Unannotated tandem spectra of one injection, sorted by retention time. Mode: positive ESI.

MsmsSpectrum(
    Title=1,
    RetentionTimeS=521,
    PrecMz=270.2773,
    mzs=[270.2785, 223.0134, 168.1458, 141.1247, 149.1275, 145.1033, 179.9362, 209.1877],
    intensities=[100, 7, 7, 6, 6, 6, 6, 5]
)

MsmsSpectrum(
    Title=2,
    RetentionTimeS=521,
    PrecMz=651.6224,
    mzs=[337.3089, 339.2916, 338.3107, 313.2076, 340.2897, 607.4228, 295.1955, 608.4243, 505.9680, 516.7336, 438.2751, 561.1553, 310.0353, 291.1348, 307.1473, 169.1978, 329.1818, 610.5226],
    intensities=[100, 30, 24, 15, 13, 10, 10, 8, 7, 7, 7, 6, 6, 6, 6, 6, 6, 6]
)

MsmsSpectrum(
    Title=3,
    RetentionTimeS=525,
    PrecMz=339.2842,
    mzs=[337.3087, 339.2876, 295.2076, 336.2965, 337.2292, 297.3171, 192.1120, 213.2283, 199.1239, 337.1024, 51.9636, 166.0026, 155.1812, 143.1391, 315.7170, 111.1168, 141.1269, 136.1217],
    intensities=[100, 81, 13, 11, 10, 9, 8, 8, 8, 8, 8, 8, 7, 7, 7, 7, 7, 6]
)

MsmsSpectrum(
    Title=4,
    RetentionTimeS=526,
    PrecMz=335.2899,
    mzs=[335.2922, 257.2472, 285.7328, 294.2397, 333.2389, 333.1994, 125.1390, 191.9051, 239.1119, 295.2580, 153.0932, 303.2317, 212.1426, 313.2018, 194.1421, 109.0993, 226.0670, 268.9987],
    intensities=[100, 10, 9, 9, 9, 8, 8, 7, 7, 7, 7, 7, 7, 7, 6, 6, 6, 6]
)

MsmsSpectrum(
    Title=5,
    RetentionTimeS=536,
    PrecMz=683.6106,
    mzs=[353.3027, 354.3052, 355.2976, 164.9984, 576.9393, 356.2925, 255.0492, 228.9034, 351.2436, 429.2825, 430.8551, 671.3928, 353.1736, 366.3024, 372.9759, 417.2240, 494.5746, 588.8079],
    intensities=[100, 19, 10, 7, 7, 6, 6, 6, 6, 6, 6, 6, 6, 5, 5, 5, 5, 5]
)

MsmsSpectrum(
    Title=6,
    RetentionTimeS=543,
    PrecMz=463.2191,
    mzs=[461.2246, 353.3020, 461.3037, 463.2159, 235.1302, 379.7305, 443.9561, 354.2901, 330.9118, 383.3188, 177.0882, 257.2481, 381.3068, 425.3879, 282.2752, 395.9571, 447.3384, 460.2954],
    intensities=[100, 73, 61, 57, 34, 30, 28, 28, 26, 26, 25, 25, 24, 23, 22, 22, 22, 22]
)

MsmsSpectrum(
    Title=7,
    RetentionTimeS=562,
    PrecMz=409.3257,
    mzs=[409.3286, 370.9956, 322.3572, 363.1367, 387.1930, 341.0673, 366.7868, 334.2757, 162.9013, 375.7838, 166.1178, 366.2572, 158.9926, 144.9088, 158.9600, 220.9283, 393.2240, 220.1775],
    intensities=[100, 6, 6, 6, 6, 6, 6, 5, 5, 5, 5, 5, 5, 5, 5, 5, 4, 4]
)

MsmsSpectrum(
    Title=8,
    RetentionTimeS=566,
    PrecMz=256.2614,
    mzs=[256.2634, 219.1661, 98.9307, 240.1659, 222.1552, 130.9995, 187.2141, 215.8814, 215.9077, 112.9899, 151.1467, 192.1480, 109.1015, 111.1127, 149.0132, 132.9958, 207.1745, 149.1347],
    intensities=[100, 5, 5, 4, 4, 4, 4, 4, 4, 4, 4, 4, 4, 4, 4, 3, 3, 3]
)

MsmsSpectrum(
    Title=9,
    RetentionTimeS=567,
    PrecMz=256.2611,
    mzs=[256.2624, 210.1554, 195.9152, 231.1617, 95.0825, 196.1047, 240.2578, 167.9182, 238.2506, 228.0100, 153.1274, 188.7964, 224.2301, 145.9264, 178.9891, 190.1223, 195.1470, 235.9032],
    intensities=[100, 13, 10, 8, 8, 8, 8, 7, 7, 6, 6, 6, 6, 6, 6, 6, 6, 6]
)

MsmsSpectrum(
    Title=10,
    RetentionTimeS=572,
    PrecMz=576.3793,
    mzs=[576.3818, 573.4525, 573.4144, 158.9600, 175.9559, 271.1703, 573.9035, 574.4452, 308.8196, 498.1624, 524.5799, 247.0961, 426.3191, 482.7795, 572.7311, 229.0874, 494.4379, 572.8455],
    intensities=[100, 28, 25, 19, 18, 18, 17, 17, 16, 16, 16, 15, 15, 15, 15, 15, 15, 15]
)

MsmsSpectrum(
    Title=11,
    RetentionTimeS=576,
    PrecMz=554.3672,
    mzs=[554.3704, 290.8584, 292.8630, 552.3893, 395.2357, 476.1176, 162.9776, 552.8568, 551.8752, 268.2907, 292.9131, 288.9310, 133.0897, 264.1308, 340.3590, 242.1313, 243.1385, 474.1355],
    intensities=[100, 16, 12, 10, 9, 9, 8, 8, 7, 7, 7, 6, 6, 6, 6, 6, 6, 6]
)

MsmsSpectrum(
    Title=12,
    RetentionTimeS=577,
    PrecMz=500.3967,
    mzs=[500.4008, 226.9515, 497.5704, 388.8482, 348.2468, 159.9629, 129.8333, 436.4886, 158.9597, 343.6897, 362.9285, 498.3271, 463.2326, 367.3171, 294.9507, 452.2580, 80.0495, 414.8215],
    intensities=[100, 75, 37, 30, 27, 26, 25, 24, 23, 23, 23, 23, 20, 19, 19, 19, 18, 18]
)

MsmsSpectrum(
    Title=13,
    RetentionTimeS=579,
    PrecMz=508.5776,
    mzs=[508.5803, 388.7975, 410.4922, 162.9069, 364.8007, 432.8172, 460.0221, 467.7897, 415.6781, 262.9068, 345.2825, 371.1614, 335.2999, 463.3749, 429.2965, 505.5205, 288.9248, 381.7966],
    intensities=[100, 7, 7, 7, 6, 6, 6, 6, 6, 6, 6, 6, 6, 6, 5, 5, 5, 5]
)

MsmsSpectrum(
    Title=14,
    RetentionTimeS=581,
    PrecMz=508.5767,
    mzs=[508.5797, 226.9502, 256.3020, 438.2318, 308.8787, 156.9437, 369.8536, 325.1753, 376.8682, 506.4453, 505.5186, 506.3423, 185.1278, 254.2805, 307.9280, 466.8887, 466.3770, 432.2278],
    intensities=[100, 8, 8, 6, 6, 5, 5, 5, 5, 5, 4, 4, 4, 4, 4, 4, 4, 4]
)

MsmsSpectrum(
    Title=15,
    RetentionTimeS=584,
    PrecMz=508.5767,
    mzs=[508.5827, 306.8887, 184.8926, 254.1477, 252.8801, 450.5002, 506.5642, 183.2104, 187.0069, 445.8023, 465.3813, 392.2303, 257.2923, 267.1476, 288.9344, 478.7562, 212.0556, 257.0561],
    intensities=[100, 16, 8, 8, 8, 8, 7, 7, 7, 7, 7, 7, 7, 7, 7, 7, 6, 6]
)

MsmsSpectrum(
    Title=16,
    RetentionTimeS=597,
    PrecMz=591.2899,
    mzs=[591.2955, 589.4058, 549.2469, 184.8867, 456.8387, 564.3504, 521.2547, 541.9528, 388.8519, 495.5539, 588.4257, 221.1532, 533.2507, 514.0936, 461.2384, 464.2268, 454.8107, 550.2551],
    intensities=[100, 32, 31, 28, 18, 13, 13, 12, 11, 11, 10, 10, 10, 10, 10, 10, 10, 10]
)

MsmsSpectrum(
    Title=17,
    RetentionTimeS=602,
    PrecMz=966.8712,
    mzs=[494.5663, 495.5660, 495.2984, 496.3055, 496.5717, 795.6418, 226.9509, 493.0197, 494.8200, 468.3152, 524.8184, 220.9348, 239.0878, 496.4196, 907.8027, 358.1485, 728.6991, 362.9215],
    intensities=[100, 55, 45, 20, 16, 9, 9, 8, 8, 8, 8, 8, 8, 8, 8, 8, 8, 7]
)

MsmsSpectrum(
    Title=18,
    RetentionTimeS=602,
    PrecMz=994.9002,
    mzs=[522.5944, 523.6005, 524.6096, 362.9345, 994.9076, 525.3246, 520.5791, 226.9751, 502.8838, 255.0248, 437.1427, 158.9664, 363.8510, 377.8518, 876.7105, 243.9408, 525.6155, 263.1231],
    intensities=[100, 57, 20, 9, 8, 8, 7, 6, 6, 6, 6, 6, 6, 5, 5, 5, 5, 5]
)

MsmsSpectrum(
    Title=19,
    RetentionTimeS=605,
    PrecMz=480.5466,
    mzs=[480.5455, 394.2621, 478.5210, 296.1589, 377.9554, 297.9246, 360.3167, 212.0585, 242.2861, 443.2760, 193.0288, 237.1125, 304.0362, 254.2873, 362.7349, 162.0084, 228.0704, 257.2942],
    intensities=[100, 16, 6, 6, 6, 5, 5, 5, 5, 5, 5, 5, 5, 5, 5, 4, 4, 4]
)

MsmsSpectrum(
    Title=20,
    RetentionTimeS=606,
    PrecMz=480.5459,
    mzs=[480.5507, 172.0225, 391.7069, 394.2588, 240.2657, 441.3067, 228.2632, 256.3040, 464.5419, 415.0816, 440.2523, 231.2438, 113.1317, 306.9833, 439.2860, 184.0279, 478.5425, 346.8004],
    intensities=[100, 7, 7, 6, 5, 5, 5, 5, 5, 5, 5, 5, 5, 5, 5, 4, 4, 4]
)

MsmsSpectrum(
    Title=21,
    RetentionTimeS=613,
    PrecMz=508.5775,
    mzs=[508.5790, 374.8656, 306.8888, 256.2627, 467.3428, 158.9662, 282.3229, 417.7974, 227.1572, 372.8337, 442.8730, 505.5485, 346.7769, 288.0684, 303.1098, 155.0742, 362.0863, 185.8895],
    intensities=[100, 4, 4, 4, 4, 3, 3, 3, 3, 2, 2, 2, 2, 2, 2, 2, 2, 2]
)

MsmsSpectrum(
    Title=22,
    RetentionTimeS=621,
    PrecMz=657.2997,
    mzs=[657.3093, 539.2391, 540.2410, 541.2509, 184.8933, 510.1950, 320.8701, 252.8755, 226.9495, 388.8491, 306.8863, 311.1548, 655.6063, 447.2591, 421.7797, 168.9936, 524.4089, 456.8522],
    intensities=[100, 35, 23, 20, 20, 15, 13, 12, 12, 10, 9, 9, 9, 9, 9, 8, 8, 8]
)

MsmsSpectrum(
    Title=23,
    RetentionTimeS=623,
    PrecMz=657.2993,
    mzs=[657.3051, 539.2430, 540.2457, 252.8753, 510.1945, 592.8124, 556.2687, 294.9310, 256.9424, 159.0035, 352.8951, 475.2417, 179.0700, 446.8765, 495.5475, 226.9448, 262.1238, 439.7484],
    intensities=[100, 79, 31, 13, 11, 11, 10, 10, 9, 8, 8, 8, 8, 8, 8, 8, 8, 8]
)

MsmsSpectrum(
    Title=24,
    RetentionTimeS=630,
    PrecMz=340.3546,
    mzs=[340.3590, 338.3436, 111.1171, 321.3130, 303.3003, 214.2212, 297.1808, 191.1759, 195.1731, 112.1181, 181.0543, 135.1139, 223.2428, 322.3230, 226.2175, 149.1302, 302.1801, 338.1347],
    intensities=[100, 65, 14, 12, 10, 10, 10, 10, 9, 9, 9, 9, 8, 8, 8, 8, 8, 8]
)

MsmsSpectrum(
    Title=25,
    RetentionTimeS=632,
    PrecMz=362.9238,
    mzs=[226.9514, 158.9637, 360.3221, 227.9577, 361.2639, 361.1940, 360.2386, 294.9496, 197.0933, 341.0721, 98.9922, 133.0625, 151.1004, 159.9710, 131.0885, 189.2048, 325.9272, 170.9343],
    intensities=[100, 44, 11, 10, 9, 8, 7, 7, 6, 6, 6, 6, 6, 6, 6, 6, 6, 5]
)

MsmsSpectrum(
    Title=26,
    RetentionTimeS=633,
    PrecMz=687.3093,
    mzs=[687.3127, 537.2234, 685.4296, 538.2264, 226.9573, 614.2761, 645.2573, 539.2310, 623.2548, 361.1596, 583.2197, 363.2657, 488.8758, 569.2309, 158.9625, 657.2825, 522.5898, 524.6119],
    intensities=[100, 24, 18, 10, 10, 7, 7, 6, 5, 5, 5, 5, 5, 5, 5, 5, 4, 4]
)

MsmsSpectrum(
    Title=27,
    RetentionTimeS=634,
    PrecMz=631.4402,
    mzs=[226.9516, 593.2687, 533.2524, 575.3073, 430.9128, 362.9224, 498.8978, 563.4638, 158.9641, 564.4465, 576.3068, 534.2506, 460.2301, 473.2334, 355.0655, 286.3014, 592.2959, 431.9127],
    intensities=[100, 90, 77, 76, 71, 62, 54, 49, 43, 41, 36, 31, 27, 26, 22, 21, 21, 20]
)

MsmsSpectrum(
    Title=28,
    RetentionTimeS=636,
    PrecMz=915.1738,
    mzs=[915.1793, 913.1785, 873.1290, 855.1564, 226.9529, 853.1588, 871.1299, 635.3245, 872.1424, 875.1441, 856.1467, 813.1086, 494.5634, 857.1667, 634.3120, 636.3250, 227.9534, 815.1118],
    intensities=[100, 44, 24, 9, 9, 8, 8, 7, 7, 7, 7, 6, 6, 6, 5, 5, 5, 5]
)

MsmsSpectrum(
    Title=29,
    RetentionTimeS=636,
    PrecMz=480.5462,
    mzs=[480.5489, 464.5214, 270.3114, 107.9796, 445.2818, 446.7866, 287.7585, 337.1572, 229.2745, 478.2908, 280.9322, 60.0603, 256.3039, 242.9343, 364.9714, 228.2661, 276.9367, 421.4762],
    intensities=[100, 7, 6, 5, 5, 5, 4, 4, 4, 4, 4, 4, 4, 4, 4, 3, 3, 3]
)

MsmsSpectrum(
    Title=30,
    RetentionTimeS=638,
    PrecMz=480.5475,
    mzs=[480.5480, 242.2878, 464.5032, 254.2837, 462.5259, 343.2173, 256.2588, 286.3183, 470.1678, 258.2796, 386.9581, 477.2982, 442.3042, 217.1021, 361.7120, 447.0656, 282.3316, 445.2811],
    intensities=[100, 6, 5, 5, 4, 4, 3, 3, 3, 3, 3, 3, 3, 3, 3, 3, 3, 3]
)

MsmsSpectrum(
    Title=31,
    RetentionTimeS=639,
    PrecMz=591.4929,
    mzs=[591.4953, 589.3882, 184.8895, 252.8777, 589.4604, 588.5383, 588.4104, 388.8453, 512.8239, 253.8759, 571.0916, 589.5407, 516.4903, 158.9657, 454.9698, 459.1269, 556.3622, 151.0737],
    intensities=[100, 20, 11, 9, 8, 7, 7, 6, 6, 5, 5, 5, 5, 5, 5, 5, 5, 5]
)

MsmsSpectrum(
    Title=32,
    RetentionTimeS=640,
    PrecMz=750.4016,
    mzs=[709.3837, 711.3823, 710.3804, 712.3860, 695.3553, 449.2566, 362.9297, 654.3025, 207.1779, 596.8410, 430.9154, 500.8960, 710.4876, 414.7947, 747.7126, 300.2043, 466.5474, 660.9274],
    intensities=[100, 52, 46, 25, 18, 15, 14, 12, 10, 10, 9, 9, 9, 9, 8, 8, 8, 8]
)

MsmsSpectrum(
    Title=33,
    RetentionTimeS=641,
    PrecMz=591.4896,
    mzs=[589.3927, 184.8870, 456.8506, 524.8290, 252.8785, 320.8657, 182.8966, 252.8550, 299.9707, 135.0541, 494.5618, 208.9498, 420.3842, 205.9284, 587.5433, 235.1261, 226.9585, 465.3371],
    intensities=[100, 58, 58, 55, 39, 31, 29, 26, 26, 23, 23, 22, 22, 21, 21, 20, 20, 20]
)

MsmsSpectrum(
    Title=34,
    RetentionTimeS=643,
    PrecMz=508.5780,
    mzs=[508.5810, 226.9526, 506.5299, 489.8092, 370.6783, 457.1535, 462.2017, 500.4140, 505.3351, 497.9771, 109.9576, 270.3180, 301.2219, 460.2568, 256.3028, 469.7935, 252.2954, 303.9049],
    intensities=[100, 3, 3, 2, 2, 2, 2, 2, 1, 1, 1, 1, 1, 1, 1, 1, 1, 1]
)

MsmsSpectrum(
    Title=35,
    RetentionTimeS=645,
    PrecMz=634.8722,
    mzs=[226.9519, 430.9135, 158.9644, 362.9279, 593.2791, 498.8939, 518.7112, 294.9335, 330.2378, 385.2529, 488.8025, 226.9175, 422.3299, 632.6186, 286.1296, 320.8581, 378.8379, 229.0783],
    intensities=[100, 71, 36, 30, 21, 12, 11, 11, 11, 10, 10, 10, 10, 9, 9, 9, 9, 9]
)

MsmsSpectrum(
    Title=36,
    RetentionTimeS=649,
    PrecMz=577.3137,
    mzs=[577.3183, 535.2729, 536.2747, 507.2774, 575.4055, 575.3011, 537.2778, 447.2160, 226.9496, 508.2752, 435.2553, 461.2373, 254.2819, 448.2347, 434.2371, 436.2682, 306.8961, 420.2279],
    intensities=[100, 38, 20, 8, 6, 5, 5, 5, 4, 4, 4, 3, 3, 3, 3, 3, 2, 2]
)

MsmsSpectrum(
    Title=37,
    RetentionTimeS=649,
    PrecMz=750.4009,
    mzs=[709.3815, 710.3814, 711.3802, 712.3829, 693.3560, 694.3474, 713.3881, 747.7137, 746.8464, 430.9179, 653.3259, 362.9282, 696.3564, 320.8595, 494.5684, 631.4165, 226.9552, 389.8427],
    intensities=[100, 66, 51, 22, 8, 7, 6, 5, 5, 5, 5, 4, 4, 4, 3, 3, 3, 3]
)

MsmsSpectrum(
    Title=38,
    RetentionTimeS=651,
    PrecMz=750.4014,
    mzs=[709.3834, 710.3877, 711.3821, 712.3861, 693.3564, 713.3882, 226.9513, 747.7153, 631.4208, 695.3509],
    intensities=[100, 44, 39, 18, 6, 5, 4, 3, 3, 2]
)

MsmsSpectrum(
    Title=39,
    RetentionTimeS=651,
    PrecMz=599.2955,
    mzs=[599.2979, 226.9515, 158.9631, 557.2579, 362.9309, 294.9474, 513.2708, 214.1660, 596.3457, 235.0921, 430.9059, 508.7221, 246.0692, 556.4661, 202.0564, 530.0581, 566.9000, 272.2019],
    intensities=[100, 38, 31, 24, 21, 20, 11, 11, 11, 10, 10, 10, 10, 10, 9, 9, 9, 9]
)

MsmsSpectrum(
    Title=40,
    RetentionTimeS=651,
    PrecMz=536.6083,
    mzs=[536.6152, 534.5929, 453.7884, 257.9931, 526.3347, 200.9517, 336.7931, 533.3165, 436.4824, 469.8178, 311.3447, 534.5463, 256.2602, 471.3798, 472.7892, 533.2751, 240.8674, 284.2859],
    intensities=[100, 18, 17, 12, 12, 12, 11, 11, 11, 11, 10, 10, 10, 10, 10, 9, 9, 9]
)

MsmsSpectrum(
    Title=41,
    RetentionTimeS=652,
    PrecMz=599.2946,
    mzs=[599.2998, 226.9525, 362.9274, 430.9151, 557.2513, 294.9398, 558.2679, 498.9048, 325.0236, 210.1137, 554.0046, 540.1832, 340.3651, 516.0483, 176.9538, 362.4037, 497.3266, 430.6974],
    intensities=[100, 27, 17, 12, 9, 7, 7, 6, 6, 6, 5, 5, 5, 5, 5, 5, 5, 4]
)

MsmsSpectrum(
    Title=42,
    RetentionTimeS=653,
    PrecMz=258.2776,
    mzs=[258.2794, 256.2979, 166.1695, 212.8886, 256.1193, 211.1556, 223.1294, 215.8932, 240.2708, 158.1159, 180.9810, 158.9604, 239.2047, 178.9857, 256.2619],
    intensities=[100, 11, 10, 10, 10, 9, 8, 8, 8, 8, 8, 7, 7, 6, 5]
)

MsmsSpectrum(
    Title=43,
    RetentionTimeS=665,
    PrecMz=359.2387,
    mzs=[359.2400, 158.9641, 226.9540, 357.2441, 177.0489, 227.9542, 290.9522, 249.1854, 287.1454, 316.9926, 189.1586, 334.3502, 176.2289, 293.1358, 247.1474, 315.1490, 223.1448, 298.3143],
    intensities=[100, 66, 54, 21, 9, 9, 9, 9, 9, 8, 8, 8, 8, 8, 7, 7, 6, 6]
)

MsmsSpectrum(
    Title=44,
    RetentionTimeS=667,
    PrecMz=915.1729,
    mzs=[915.1813, 913.1812, 855.1559, 873.1337, 635.3162, 226.9551, 857.1546, 871.1387, 813.1081, 827.1337, 634.3210, 856.1583, 876.1351, 815.1214, 853.1588, 362.9315, 875.1312, 575.3010],
    intensities=[100, 69, 45, 39, 38, 30, 27, 26, 21, 18, 17, 16, 16, 16, 14, 14, 13, 12]
)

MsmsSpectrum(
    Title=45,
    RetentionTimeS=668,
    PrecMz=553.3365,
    mzs=[497.2790, 498.2840, 441.2166, 277.2144, 550.6293, 499.3011, 515.3010, 340.3582, 550.2849, 495.8304, 294.2678, 505.2168, 551.6396, 238.1472, 442.2275, 496.8633, 158.9631, 226.9497],
    intensities=[100, 22, 13, 10, 9, 8, 7, 6, 5, 5, 5, 5, 5, 4, 4, 4, 4, 4]
)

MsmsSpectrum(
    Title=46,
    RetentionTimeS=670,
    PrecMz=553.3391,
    mzs=[497.2787, 498.2833, 441.2201, 226.9533, 550.6251, 442.2169, 499.2780, 254.2913, 328.0869, 268.3087, 386.1494, 495.4936, 551.6058, 340.3601, 362.9332, 551.2097, 277.2180, 278.2238],
    intensities=[100, 41, 23, 22, 21, 17, 11, 8, 8, 8, 7, 7, 7, 7, 7, 6, 6, 6]
)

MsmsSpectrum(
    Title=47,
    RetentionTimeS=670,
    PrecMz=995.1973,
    mzs=[655.2922, 656.2907, 542.2350, 527.2034, 657.2950, 226.9511, 543.2348, 658.2939, 301.1773, 420.8480, 995.2020, 494.5603, 625.2889, 991.6674, 544.2290, 993.2165, 897.8164, 388.8404],
    intensities=[100, 70, 46, 42, 30, 29, 25, 17, 16, 15, 13, 12, 12, 12, 11, 11, 10, 10]
)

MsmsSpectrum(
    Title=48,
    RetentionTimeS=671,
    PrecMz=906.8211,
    mzs=[226.9519, 903.5580, 904.5632, 362.9276, 770.8422, 607.2949, 634.8813, 549.2695, 566.8785, 635.2791, 498.8973, 575.2604, 521.2460, 430.9170, 522.2501, 492.2468, 431.9129, 592.2622],
    intensities=[100, 32, 24, 20, 18, 17, 17, 16, 16, 15, 14, 14, 14, 14, 13, 13, 12, 12]
)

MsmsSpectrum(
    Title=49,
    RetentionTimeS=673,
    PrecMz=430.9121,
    mzs=[226.9515, 158.9636, 227.9535, 320.8642, 225.9331, 295.9467, 365.0788, 362.9334, 427.8674, 226.8945, 428.2934, 169.1851, 184.8843, 90.9731, 146.1075, 160.9644, 428.3410, 152.1249],
    intensities=[100, 24, 11, 7, 7, 6, 6, 6, 6, 6, 6, 5, 5, 5, 5, 5, 5, 5]
)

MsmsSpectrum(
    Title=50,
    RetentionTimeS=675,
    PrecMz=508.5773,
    mzs=[506.6705, 508.5741, 483.8018, 174.0680, 396.1346, 373.3047, 227.0061, 443.1060, 506.0718, 353.2218, 199.0565, 233.9677, 365.9150, 447.9883, 473.3639, 431.0215, 377.1876, 236.2966],
    intensities=[100, 51, 36, 35, 35, 33, 33, 33, 33, 30, 30, 30, 30, 29, 29, 28, 27, 27]
)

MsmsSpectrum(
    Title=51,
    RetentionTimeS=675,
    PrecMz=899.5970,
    mzs=[621.4528, 535.3985, 622.4592, 620.4487, 533.3839, 534.3842, 227.0051, 536.3984, 520.3655, 499.0248, 814.7590, 886.7790, 813.7625, 363.0129, 537.4053, 624.9615, 623.4558, 575.4124],
    intensities=[100, 45, 42, 42, 40, 32, 27, 16, 13, 11, 10, 10, 9, 9, 9, 9, 8, 8]
)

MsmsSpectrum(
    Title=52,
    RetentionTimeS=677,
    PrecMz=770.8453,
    mzs=[227.0603, 431.1188, 499.1427, 159.0374, 363.0935, 567.1625, 635.1711, 473.2959, 494.8110, 228.0620, 201.0549, 703.1932, 565.2252, 91.0200, 271.2931, 218.0456, 423.4198, 227.1901],
    intensities=[100, 54, 35, 21, 19, 18, 18, 18, 17, 17, 15, 14, 12, 12, 12, 11, 10, 10]
)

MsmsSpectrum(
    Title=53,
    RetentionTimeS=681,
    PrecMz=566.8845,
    mzs=[363.0973, 227.0588, 431.1201, 159.0402, 295.0782, 564.9051, 566.8870, 510.8164, 228.0656, 563.6227, 53.9090, 563.8700, 127.1191, 563.7023, 364.1053, 201.0402, 233.2525, 197.8298],
    intensities=[100, 66, 46, 25, 21, 11, 10, 9, 9, 7, 7, 7, 6, 6, 6, 5, 5, 5]
)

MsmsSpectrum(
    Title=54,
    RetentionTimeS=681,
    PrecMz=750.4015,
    mzs=[709.7142, 710.7194, 711.7184, 712.7184, 693.6824, 748.0659, 747.1953, 713.7087, 748.2112, 431.1205, 397.0241, 227.0584, 714.7277, 695.6779, 636.2565, 243.0524, 458.0723, 748.1685],
    intensities=[100, 48, 48, 22, 8, 7, 6, 6, 5, 4, 4, 4, 4, 4, 4, 3, 3, 3]
)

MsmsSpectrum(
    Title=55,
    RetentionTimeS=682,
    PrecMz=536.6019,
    mzs=[492.7784, 227.0592, 494.6019, 439.4623, 534.8300, 520.6143, 520.7847, 490.0301, 421.4018, 505.0924, 533.7104, 231.0383, 507.5292, 255.3233, 402.9805, 429.2476, 469.5494, 533.8436],
    intensities=[100, 93, 89, 80, 77, 76, 75, 69, 68, 68, 68, 63, 63, 61, 61, 61, 61, 61]
)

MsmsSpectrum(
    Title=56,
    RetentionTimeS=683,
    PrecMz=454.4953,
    mzs=[452.7325, 321.0199, 413.4662, 244.0597, 351.0228, 318.2815, 397.6999, 253.0045, 373.3930, 377.4122, 381.1070, 293.7041, 386.3638, 389.0254, 250.0366, 317.0892, 233.0374, 414.2614],
    intensities=[100, 8, 7, 6, 5, 5, 5, 5, 5, 5, 5, 5, 5, 5, 5, 5, 4, 4]
)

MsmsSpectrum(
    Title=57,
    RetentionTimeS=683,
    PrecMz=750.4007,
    mzs=[709.7187, 710.7192, 711.7157, 712.7186, 748.0730, 693.6772, 521.4792, 695.6730, 748.2084, 694.6796, 431.1282, 747.2213, 475.2493, 653.6555, 363.0972, 272.1202, 734.5599, 161.0457],
    intensities=[100, 67, 59, 26, 15, 8, 8, 7, 7, 5, 5, 5, 5, 5, 4, 4, 4, 4]
)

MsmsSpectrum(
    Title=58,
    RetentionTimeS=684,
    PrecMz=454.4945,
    mzs=[452.7349, 436.6888, 227.0578, 321.0133, 211.7542, 452.4854, 282.3026, 252.9980, 166.8756, 321.3651, 341.8231, 145.0478, 386.4225, 409.0595, 222.0297, 250.0491, 311.6890, 171.9307],
    intensities=[100, 9, 9, 9, 6, 6, 5, 5, 5, 5, 5, 5, 5, 4, 4, 4, 4, 4]
)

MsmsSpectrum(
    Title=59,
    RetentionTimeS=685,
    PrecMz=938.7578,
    mzs=[227.0599, 363.1027, 499.1380, 635.1678, 771.2102, 558.4832, 431.1164, 229.0615, 266.0888, 388.1273, 703.1944, 433.5124, 613.5618, 159.0416, 677.2939, 923.1387, 936.2037, 538.4640],
    intensities=[100, 33, 18, 17, 15, 14, 14, 12, 12, 12, 12, 11, 11, 11, 11, 11, 11, 10]
)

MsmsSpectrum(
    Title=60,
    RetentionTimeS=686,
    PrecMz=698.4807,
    mzs=[227.0575, 431.1172, 635.1818, 567.1577, 363.1005, 696.3419, 494.8012, 499.1418, 500.1428, 295.0777, 617.7580, 431.2918, 159.0374, 426.0818, 293.1065, 424.0706, 185.2187, 643.3314],
    intensities=[100, 51, 18, 15, 14, 14, 13, 11, 11, 11, 11, 10, 9, 9, 8, 8, 8, 8]
)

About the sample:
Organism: Cyanobacteria
Mass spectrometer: maXis
Preparation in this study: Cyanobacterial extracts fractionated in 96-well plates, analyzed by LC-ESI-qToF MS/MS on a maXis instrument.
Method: LC-ESI-qToF MS/MS, maXis
Dataset: Cyanobacteria
